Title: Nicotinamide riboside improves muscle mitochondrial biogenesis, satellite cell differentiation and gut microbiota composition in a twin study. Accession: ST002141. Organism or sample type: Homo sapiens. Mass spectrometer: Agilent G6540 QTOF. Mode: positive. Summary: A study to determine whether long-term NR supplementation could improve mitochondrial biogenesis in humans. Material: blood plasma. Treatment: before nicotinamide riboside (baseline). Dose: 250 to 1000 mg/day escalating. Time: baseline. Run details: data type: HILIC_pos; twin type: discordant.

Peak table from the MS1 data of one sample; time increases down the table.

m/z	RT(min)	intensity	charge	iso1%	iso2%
391.342	0.56	8.4e2	-	-	-
1156.573	0.56	7.7e2	-	-	-
804.416	0.56	7.0e2	-	-	-
868.433	0.56	6.7e2	-	-	-
775.395	0.56	6.6e2	-	-	-
538.538	0.56	6.4e2	-	-	-
547.399	0.56	5.4e2	-	-	-
500.270	0.57	1.3e3	-	-	-
593.335	0.57	1.2e3	-	-	-
870.439	0.57	9.3e2	-	-	-
1288.651	0.57	8.9e2	-	-	-
972.493	0.57	7.2e2	-	-	-
271.206	0.58	1.8e3	-	-	-
530.282	0.58	1.7e3	-	-	-
483.409	0.58	1.5e3	-	-	-
478.197	0.58	1.3e3	-	-	-
356.194	0.58	1.0e3	-	-	-
955.481	0.58	8.0e2	-	-	-
155.118	0.58	7.7e2	-	-	-
372.347	0.58	7.6e2	-	-	-
862.431	0.58	6.8e2	-	-	-
1418.710	0.58	6.8e2	-	-	-
1274.635	0.58	6.4e2	-	-	-
949.466	0.58	5.0e2	-	-	-
1085.538	0.58	5.0e2	-	-	-
451.426	0.59	1.5e3	-	-	-
256.227	0.59	6.2e2	-	-	-
157.134	0.59	6.1e2	-	-	-
867.426	0.59	5.7e2	-	-	-
109.076	0.59	5.6e2	-	-	-
158.119	0.60	1.5e3	-	-	-
331.129	0.60	1.4e3	-	-	-
162.128	0.60	1.3e3	-	-	-
309.300	0.60	8.0e2	-	-	-
1246.639	0.60	7.7e2	-	-	-
430.383	0.61	1.9e3	-	-	-
182.190	0.61	1.6e3	-	-	-
428.375	0.61	1.3e3	-	-	-
140.108	0.61	1.2e3	-	-	-
391.284	0.61	1.0e3	-	-	-
442.262	0.61	7.1e2	-	-	-
999.498	0.61	7.0e2	-	-	-
171.148	0.61	4.9e2	-	-	-
926.962	0.61	4.2e2	-	-	-
226.159	0.62	1.6e3	-	-	-
402.357	0.62	1.2e3	-	-	-
285.298	0.62	1.1e3	-	-	-
259.053	0.62	1.0e3	-	-	-
504.327	0.62	8.7e2	-	-	-
933.466	0.62	6.5e2	-	-	-
913.465	0.62	5.3e2	-	-	-
266.224	0.63	1.1e3	-	-	-
649.249	0.63	1.0e3	-	-	-
182.154	0.63	9.5e2	-	-	-
694.495	0.63	9.2e2	-	-	-
168.103	0.63	7.7e2	-	-	-
289.293	0.63	7.6e2	-	-	-
176.143	0.63	7.3e2	-	-	-
659.511	0.63	6.7e2	-	-	-
647.235	0.64	9.1e2	-	-	-
760.580	0.64	7.8e2	-	-	-
152.073	0.64	6.9e2	-	-	-
262.254	0.64	5.5e2	-	-	-
169.097	0.65	2.0e3	-	-	-
178.159	0.65	1.6e3	-	-	-
902.698	0.65	1.3e3	-	-	-
900.683	0.65	1.3e3	-	-	-
709.285	0.65	1.1e3	-	-	-
234.222	0.65	8.8e2	-	-	-
325.202	0.65	7.7e2	-	-	-
1065.034	0.65	5.6e2	-	-	-
1230.606	0.65	5.6e2	-	-	-
1129.568	0.65	5.2e2	-	-	-
1028.513	0.65	4.3e2	-	-	-
1086.539	0.66	6.9e2	-	-	-
300.290	0.66	5.4e2	-	-	-
1043.528	0.66	4.0e2	-	-	-
828.609	0.69	1.5e3	-	-	-
166.063	0.69	1.3e3	-	-	-
496.341	0.70	9.6e2	-	-	-
386.325	0.71	9.7e2	-	-	-
432.280	0.71	8.8e2	-	-	-
688.522	0.71	6.4e2	-	-	-
1485.090	0.72	9.9e2	-	-	-
850.594	0.72	7.0e2	-	-	-
1482.088	0.73	1.5e3	1	73	-
820.525	0.73	1.5e3	-	-	-
439.385	0.73	1.1e3	-	-	-
1582.147	0.73	7.1e2	-	-	-
818.507	0.73	7.0e2	-	-	-
1584.150	0.73	6.7e2	-	-	-
133.085	0.73	6.7e2	-	-	-
172.133	0.74	1.8e3	-	-	-
1549.109	0.74	1.6e3	-	-	-
1576.134	0.74	9.6e2	-	-	-
89.059	0.74	9.6e2	-	-	-
148.112	0.74	7.5e2	-	-	-
848.551	0.74	5.6e2	-	-	-
702.535	0.75	9.0e2	-	-	-
170.153	0.75	8.0e2	-	-	-
